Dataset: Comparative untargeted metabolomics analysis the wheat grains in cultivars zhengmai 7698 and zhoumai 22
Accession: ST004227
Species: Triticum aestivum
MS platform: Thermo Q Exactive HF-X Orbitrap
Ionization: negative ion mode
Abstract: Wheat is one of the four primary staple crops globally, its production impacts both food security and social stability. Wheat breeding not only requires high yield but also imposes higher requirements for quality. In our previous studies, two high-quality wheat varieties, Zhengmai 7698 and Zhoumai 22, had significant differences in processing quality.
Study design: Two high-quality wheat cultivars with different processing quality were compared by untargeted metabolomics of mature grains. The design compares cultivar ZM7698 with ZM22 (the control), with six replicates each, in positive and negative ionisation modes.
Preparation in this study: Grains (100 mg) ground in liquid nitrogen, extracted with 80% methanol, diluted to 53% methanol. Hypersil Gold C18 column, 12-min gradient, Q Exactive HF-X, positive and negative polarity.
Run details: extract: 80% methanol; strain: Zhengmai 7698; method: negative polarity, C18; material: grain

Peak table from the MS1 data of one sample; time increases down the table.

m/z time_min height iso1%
1087.6395 9.98 4.6e6 59
668.6201 9.98 3.6e6 47
379.1583 9.98 3.3e6 27
814.6416 9.98 3.3e6 52
477.1782 9.98 3.2e6 24
1060.7955 9.98 2.1e6 89
1050.8561 9.98 1.9e6 63
1223.6138 9.98 1.7e6 67
221.6460 9.98 1.5e6 -
451.3797 9.98 1.3e6 -
788.5085 9.98 1.2e6 -
659.3980 9.98 1.1e6 -
951.6653 9.99 7.1e6 56
815.7619 9.99 6.8e6 63
559.4733 9.99 6.6e6 36
299.2588 9.99 4.7e6 19
1033.7934 9.99 4.3e6 62
571.4980 9.99 4.0e6 39
1253.8862 9.99 2.9e6 72
1155.6272 9.99 2.8e6 66
1321.8731 9.99 2.4e6 83
283.2278 9.99 2.3e6 -
535.5211 9.99 2.1e6 36
711.4134 9.99 2.0e6 49
1389.8605 9.99 1.6e6 84
405.1786 9.99 1.3e6 -
529.3748 9.99 1.3e6 -
364.2110 9.99 1.1e6 -
300.9917 9.99 1.0e6 -
1019.6528 10.00 6.8e6 64
883.6779 10.00 5.5e6 59
425.2576 10.00 5.3e6 18
643.4261 10.00 2.6e6 51
497.3642 10.00 2.1e6 44
669.3285 10.00 1.5e6 55
1185.8995 10.00 1.5e6 69
278.9913 10.00 1.2e6 -
473.1663 10.00 1.1e6 -
365.3056 10.00 1.1e6 -
779.4007 10.00 1.1e6 -
